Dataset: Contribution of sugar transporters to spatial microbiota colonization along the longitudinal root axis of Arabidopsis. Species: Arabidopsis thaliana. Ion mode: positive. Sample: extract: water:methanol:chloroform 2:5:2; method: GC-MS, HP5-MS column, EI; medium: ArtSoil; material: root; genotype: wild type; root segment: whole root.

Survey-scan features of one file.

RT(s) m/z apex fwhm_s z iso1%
982 316.153 2.2e4 2 1 27
982 217.100 2.1e4 2 1 24
982 301.128 7.9e3 2 - -
982 216.092 3.3e3 2 - -
985 204.105 5.3e3 3 - -
986 361.178 2.8e3 6 1 37
991 129.076 3.0e3 2 - -
991 319.168 1.6e4 4 1 30
991 205.113 5.4e3 4 1 20
991 157.073 3.9e3 4 1 17
991 117.041 2.8e3 6 - -
991 217.111 6.8e3 7 - -
994 355.083 3.7e3 2 - -
994 295.113 1.4e4 2 1 30
994 281.061 1.2e4 2 1 28
994 207.040 1.2e4 2 1 19
994 369.135 9.9e3 2 - -
994 370.136 4.3e3 1 - -
994 341.029 3.2e3 2 - -
994 316.155 2.8e3 1 - -
995 78.026 5.2e3 11 - -
1002 217.110 3.4e3 1 - -
1002 361.179 3.1e3 2 1 33
1002 361.181 3.5e3 2 1 29
1004 145.034 1.0e4 2 - -
1004 61.013 5.5e3 2 1 11
1004 164.151 4.2e3 1 - -
1004 262.238 2.3e4 1 1 21
1004 80.064 1.6e4 2 - -
1004 82.080 1.5e4 2 - -
1004 121.105 1.5e4 1 - -
1004 94.080 1.4e4 1 - -
1004 109.104 1.3e4 2 - -
1004 96.095 1.3e4 2 - -
1004 68.063 1.3e4 1 - -
1004 135.120 1.2e4 1 - -
1004 150.111 1.1e4 2 - -
1004 69.072 1.1e4 2 - -
1004 409.146 1.1e4 1 1 36
1004 77.035 1.0e4 1 - -
1004 107.089 1.0e4 1 - -
1004 108.095 7.8e3 2 - -
1004 149.134 7.6e3 1 - -
1004 83.087 7.5e3 2 - -
1004 135.084 6.8e3 1 - -
1004 97.102 6.1e3 2 - -
1004 122.111 5.8e3 2 - -
1004 145.066 5.5e3 1 - -
1004 136.092 5.5e3 1 - -
1004 220.225 5.4e3 1 1 26
1004 123.120 5.4e3 2 - -
1004 96.060 4.9e3 4 - -
1004 65.041 4.4e3 1 - -
1004 145.101 4.3e3 1 - -
1004 143.058 4.1e3 2 - -
1004 66.047 3.9e3 1 - -
1004 352.291 3.6e3 1 - -
1004 110.075 3.5e3 2 - -
1004 116.034 3.5e3 1 - -
1004 124.127 3.3e3 2 - -
1004 137.134 3.2e3 2 - -
1004 83.052 3.0e3 5 - -
1004 92.063 2.9e3 2 - -
1004 173.129 2.9e3 1 - -
1004 120.096 2.9e3 1 - -
1004 93.073 1.7e4 1 - -
1004 178.177 1.1e4 1 1 22
1004 78.040 7.3e3 1 - -
1004 131.085 5.9e3 1 - -
1004 110.110 5.6e3 2 - -
1004 133.104 4.8e3 2 - -
1004 136.125 4.5e3 2 - -
1004 97.068 4.1e3 5 - -
1004 121.069 3.9e3 1 - -
1004 108.060 3.8e3 1 - -
1004 355.278 3.0e3 1 - -
1004 109.066 2.9e3 1 - -
1004 72.042 2.8e3 5 - -
1004 123.083 2.7e3 2 - -
1005 217.103 2.9e3 2 - -
1006 339.283 1.9e4 2 1 27
1006 98.076 4.9e3 3 - -
1006 199.122 4.3e3 3 1 23
1006 185.106 3.4e3 3 - -
1006 130.048 3.4e3 1 - -
1006 264.254 3.0e3 2 1 26
1006 84.059 5.2e3 3 - -
1007 150.108 4.6e3 2 - -
1007 178.176 3.7e3 2 - -
1007 337.266 1.4e4 2 1 28
1007 262.237 7.1e3 2 1 23
1007 119.088 4.9e3 2 - -
1007 93.073 1.7e4 2 - -
1007 80.063 1.4e4 2 - -
1007 94.080 1.1e4 2 - -
1007 107.089 1.1e4 2 - -
1007 78.041 7.9e3 1 - -
1007 108.096 6.8e3 2 - -
1007 105.073 6.5e3 2 - -
1007 335.250 6.1e3 2 1 30
1007 314.298 5.5e3 2 1 26
1007 122.111 4.5e3 2 - -
1007 150.138 3.1e3 2 - -
1007 91.057 1.4e4 2 - -
1007 131.085 7.0e3 1 - -
1007 130.044 2.9e3 2 - -
1007 65.040 2.9e3 2 - -
1009 339.283 1.3e4 2 - -
1009 145.075 3.5e3 2 - -
1010 337.267 7.8e3 2 1 31
1010 262.237 4.3e3 2 1 22
1010 80.060 4.3e3 4 - -
1010 150.110 2.7e3 1 - -
1010 217.111 1.8e4 2 1 21
1010 364.191 1.0e4 2 - -
1010 394.196 7.9e3 2 - -
1010 78.028 5.4e3 3 - -
1010 103.060 5.2e3 3 - -
1010 305.143 4.7e3 2 - -
1010 262.138 4.6e3 2 - -
1010 143.058 4.2e3 3 - -
1010 395.195 4.1e3 2 - -
1010 221.092 3.9e3 2 - -
1010 277.156 3.6e3 2 - -
1010 89.044 3.2e3 2 1 13
1010 172.099 3.0e3 2 - -
1011 189.083 6.3e3 2 1 20
1011 365.195 5.4e3 2 - -
1011 393.189 5.0e3 2 - -
1011 191.097 3.4e3 3 1 24
1011 202.112 2.8e3 2 - -
1012 357.182 2.2e4 2 1 33
1012 372.207 3.2e3 2 - -
1016 116.054 1.5e4 1 - -
1016 144.085 3.2e3 1 - -
1016 313.269 1.5e4 2 1 28
1016 77.026 1.1e4 4 - -
1016 83.087 8.8e3 2 - -
1016 312.282 6.8e3 2 - -
1016 71.087 4.3e3 2 - -
1016 112.092 3.3e3 2 - -
1016 223.213 3.0e3 2 1 25
1016 128.057 2.9e3 2 - -
1016 157.075 2.7e3 2 - -
1016 359.310 2.4e4 1 1 28
1016 132.065 2.3e4 2 - -
1016 201.137 2.1e4 2 - -
1016 69.072 1.6e4 2 - -
1016 185.106 1.5e4 2 1 19
1016 76.029 1.5e4 2 - -
1016 143.058 1.4e4 2 - -
1016 257.202 1.2e4 2 1 23
1016 133.071 1.2e4 1 - -
1016 81.072 1.1e4 2 - -
1016 95.089 1.1e4 2 - -
1016 67.057 1.1e4 1 - -
1016 98.076 1.0e4 2 - -
1016 297.235 9.6e3 1 1 26
1016 171.090 9.1e3 2 1 17
1016 61.013 9.1e3 2 1 8
1016 297.301 6.9e3 1 1 26
1016 72.042 6.7e3 2 - -
1016 243.186 6.7e3 1 - -
1016 187.120 6.2e3 2 - -
1016 97.102 6.2e3 2 - -
1016 159.089 6.0e3 2 - -
1016 271.218 5.6e3 2 1 25
1016 215.153 5.4e3 1 - -
1016 241.170 5.3e3 2 - -
1016 97.067 5.0e3 2 - -
1016 78.027 4.8e3 6 - -
1016 299.250 4.8e3 2 - -
1016 109.104 4.7e3 2 - -
1016 93.073 4.6e3 2 - -
1016 69.033 4.4e3 2 - -
1016 227.154 4.4e3 1 - -
1016 85.051 4.0e3 2 - -
1016 84.060 4.0e3 1 - -
1016 99.069 3.6e3 2 - -
1016 199.121 3.5e3 1 - -
1016 89.045 3.4e3 2 - -
1016 255.187 3.3e3 2 - -
1016 229.169 3.2e3 2 - -
1016 107.089 3.0e3 2 - -
1016 285.234 3.0e3 2 1 33
1016 188.127 2.8e3 1 - -
1016 283.218 2.7e3 2 - -
1016 173.105 2.7e3 2 - -
1016 111.084 6.6e3 2 - -
1016 111.115 2.9e3 2 - -
1016 105.040 2.7e3 2 - -
1018 204.106 8.8e3 2 - -
1018 239.064 1.1e4 2 1 24
1018 133.050 7.7e3 1 - -
1018 308.076 7.6e3 2 - -
1018 230.117 4.2e3 2 - -
1018 218.112 3.3e3 2 - -
1018 155.058 3.3e3 2 - -
1018 383.123 3.3e3 2 - -
1018 228.101 3.1e3 2 - -
1018 314.104 3.0e3 2 - -
1018 469.164 2.9e3 2 - -
1018 151.042 2.8e3 1 - -
1018 313.097 2.7e3 2 - -
1018 243.128 2.2e4 2 - -
1018 407.105 1.9e4 2 1 36
1018 398.129 1.7e4 2 1 31
1018 255.095 1.6e4 2 1 27
1018 191.098 1.5e4 2 1 20
1018 344.162 1.5e4 2 - -
1018 369.125 1.5e4 2 - -
1018 243.072 1.2e4 2 - -
1018 133.019 1.1e4 2 - -
1018 271.125 1.1e4 2 1 28
1018 217.111 1.1e4 2 - -
1018 497.159 1.0e4 2 1 46
1018 270.119 9.9e3 2 - -
1018 242.122 9.9e3 2 - -
1018 318.158 9.5e3 2 1 36
1018 373.103 9.3e3 2 1 37
1018 394.134 9.1e3 2 1 37
1018 131.040 9.0e3 6 - -
1018 345.155 9.0e3 2 1 32
1018 317.133 8.9e3 1 - -
1018 133.052 8.6e3 2 - -
1018 370.129 8.0e3 2 - -
1018 387.154 7.9e3 2 1 42
1018 305.151 7.8e3 2 - -
1018 433.220 6.0e3 2 1 46
1018 285.031 5.6e3 2 1 30
1018 389.139 5.4e3 2 1 33
1018 225.056 5.4e3 2 - -
1018 244.127 5.3e3 2 - -
1018 156.067 4.8e3 2 - -
1018 169.074 4.2e3 2 - -
1018 432.213 4.2e3 1 - -
1018 181.074 3.9e3 2 - -
1018 367.110 3.6e3 2 1 31
1018 371.129 3.5e3 2 1 35
1018 381.128 3.4e3 2 - -
1018 306.155 3.3e3 2 - -
1018 221.091 3.3e3 2 1 22
1018 113.045 3.1e3 2 - -
1018 327.136 3.0e3 2 - -
1018 180.960 2.8e3 2 - -
1019 81.036 7.2e3 2 - -
1019 109.033 3.9e3 2 - -
1019 281.061 3.1e3 5 1 32
1019 78.029 4.4e3 2 - -
1019 127.029 2.7e3 6 - -
1020 414.219 8.3e3 2 1 36
1020 156.086 3.7e3 1 - -
1020 415.217 2.8e3 2 - -
1024 103.060 2.0e4 2 1 12
1024 394.196 1.5e4 2 - -
1024 172.102 1.4e4 2 - -
1024 217.091 1.3e4 2 - -
1024 189.083 7.8e3 2 - -
1024 365.196 7.2e3 2 - -
1024 395.195 6.5e3 2 - -
1024 393.189 6.3e3 2 - -
1024 221.092 5.9e3 2 1 23
1024 191.097 4.9e3 2 1 19
1024 143.058 4.9e3 2 - -
1024 277.156 4.0e3 2 - -
1024 230.110 3.8e3 2 - -
1024 235.124 3.4e3 2 - -
1024 366.195 3.1e3 2 - -
1024 171.056 2.9e3 1 - -
1024 335.153 1.2e4 2 1 26
1024 364.191 1.1e4 2 - -
1024 305.144 6.4e3 2 - -
1024 173.098 4.9e3 2 - -
1024 89.044 4.2e3 2 1 10
1024 230.112 3.8e3 1 - -
1024 231.105 3.3e3 2 - -
1024 306.149 2.9e3 2 - -
1024 396.194 2.9e3 2 1 27
1024 117.041 2.8e3 5 - -
1024 130.072 3.2e3 2 - -
1025 81.036 3.3e3 2 - -
1026 331.167 2.8e3 2 - -
1027 206.084 3.3e3 2 - -
1029 252.184 3.5e3 1 - -
1029 78.027 5.2e3 19 - -
1029 110.064 4.4e3 2 - -
1029 202.097 3.4e3 2 - -
1030 135.061 5.1e3 2 - -
1030 158.069 3.5e3 2 - -
1030 84.047 1.1e4 2 1 11
1030 130.039 4.8e3 2 - -
1030 252.124 3.7e3 2 - -
1030 69.046 3.3e3 2 - -
1030 207.042 1.2e4 2 - -
1030 295.114 5.9e3 2 1 31
1030 267.011 4.4e3 2 1 28
1030 73.127 2.7e3 2 1 12
1030 221.092 2.3e4 2 1 25
1030 281.061 2.2e4 2 1 29
1030 341.030 1.3e4 2 1 34
1030 401.000 5.2e3 2 1 38
1030 415.053 4.4e3 2 1 44
1030 503.126 3.9e3 2 1 49
1030 326.984 3.6e3 2 1 26
1030 325.001 3.2e3 2 - -
1030 127.029 2.7e3 32 - -
1032 217.105 3.3e3 8 - -
1036 218.111 2.3e4 2 1 21
1036 368.179 4.4e3 2 - -
1036 221.073 7.1e3 1 1 22
1041 217.107 3.6e3 5 - -
1046 78.027 4.7e3 25 - -
1047 98.063 3.1e3 2 - -
1050 319.168 9.6e3 3 1 34
1050 133.069 7.1e3 2 - -
1050 205.113 4.5e3 3 - -
1050 129.074 2.9e3 3 - -
1050 290.134 2.3e4 3 1 25
1050 218.116 2.9e3 4 - -
1050 217.113 9.9e3 4 - -
1050 117.041 3.1e3 4 - -
1054 208.040 3.0e3 2 - -
1055 369.135 9.6e3 2 1 40
1055 355.084 4.0e3 2 - -
1055 295.113 1.3e4 2 1 32
1055 281.061 1.1e4 2 1 29
1055 369.134 9.3e3 2 1 41
1055 341.031 3.2e3 2 1 33
1055 205.110 3.1e3 2 - -
1056 217.111 6.4e3 2 - -
1056 319.168 4.3e3 2 1 25
1056 245.111 5.6e3 2 1 27
1056 292.144 3.0e3 3 - -
1057 113.100 3.7e3 2 1 9
1060 355.350 5.8e3 2 1 29
1061 204.107 9.9e3 4 1 23
1062 459.180 4.9e3 2 1 49
1062 217.113 1.5e4 3 - -
1062 191.098 2.9e3 4 1 24
1063 129.041 4.9e3 3 - -
1063 218.117 4.3e3 2 - -
1063 299.082 2.4e4 2 1 24
1063 357.125 7.1e3 2 - -
1063 133.020 3.2e3 6 - -
1063 133.059 3.0e3 2 - -
1063 387.156 2.4e4 2 1 36
1063 247.125 3.7e3 2 1 23
1063 471.179 3.2e3 2 1 43
1066 72.046 6.0e3 4 - -
1067 105.075 3.6e3 2 - -
1067 407.209 2.7e3 2 - -
1068 217.113 2.3e4 2 1 23
1068 247.126 1.5e4 2 1 19
1068 129.074 1.1e4 2 - -
1068 133.019 7.7e3 2 - -
1068 204.107 7.1e3 3 - -
1068 133.055 5.6e3 2 - -
1068 101.045 5.4e3 2 - -
1068 89.044 5.3e3 2 1 12
1068 103.059 4.2e3 2 - -
1068 189.083 4.0e3 2 1 23
1068 376.191 2.9e3 2 1 40
1068 230.122 2.9e3 2 - -
1068 231.110 2.7e3 2 - -
1068 471.180 1.7e4 1 1 40
1068 160.084 1.2e4 2 - -
1068 129.041 9.3e3 2 - -
1068 157.073 8.3e3 2 - -
1068 314.106 7.7e3 2 - -
1068 191.097 6.8e3 2 - -
1068 211.009 6.1e3 2 - -
1068 161.091 5.5e3 2 - -
1068 130.073 4.9e3 2 - -
1068 225.059 3.6e3 2 - -
1068 341.091 3.5e3 2 1 34
1068 117.039 3.2e3 3 - -
1068 407.213 2.9e3 2 1 29
1068 283.051 4.2e3 2 - -
1071 78.028 4.6e3 23 - -
1072 470.163 3.1e3 2 1 40
1073 61.028 3.7e3 2 - -
1074 285.288 6.4e3 2 1 19
1074 129.091 3.8e3 1 - -
1074 69.072 3.6e3 2 - -
1075 204.106 4.8e3 4 - -
1075 129.074 3.0e3 2 - -
1075 471.179 2.9e3 2 1 42
1076 387.155 2.0e4 2 1 34
1076 299.082 1.5e4 2 1 25
1076 315.113 6.9e3 3 1 28
1076 217.108 6.2e3 9 - -
1076 357.125 4.7e3 2 1 30
1076 247.126 3.1e3 2 - -
1079 129.060 4.7e3 2 - -
1081 78.030 4.2e3 2 - -
1083 375.161 4.6e3 2 1 33
1083 129.073 3.1e3 1 - -
1084 204.107 1.1e4 2 - -
1084 292.145 7.2e3 2 1 31
1084 305.151 5.9e3 2 - -
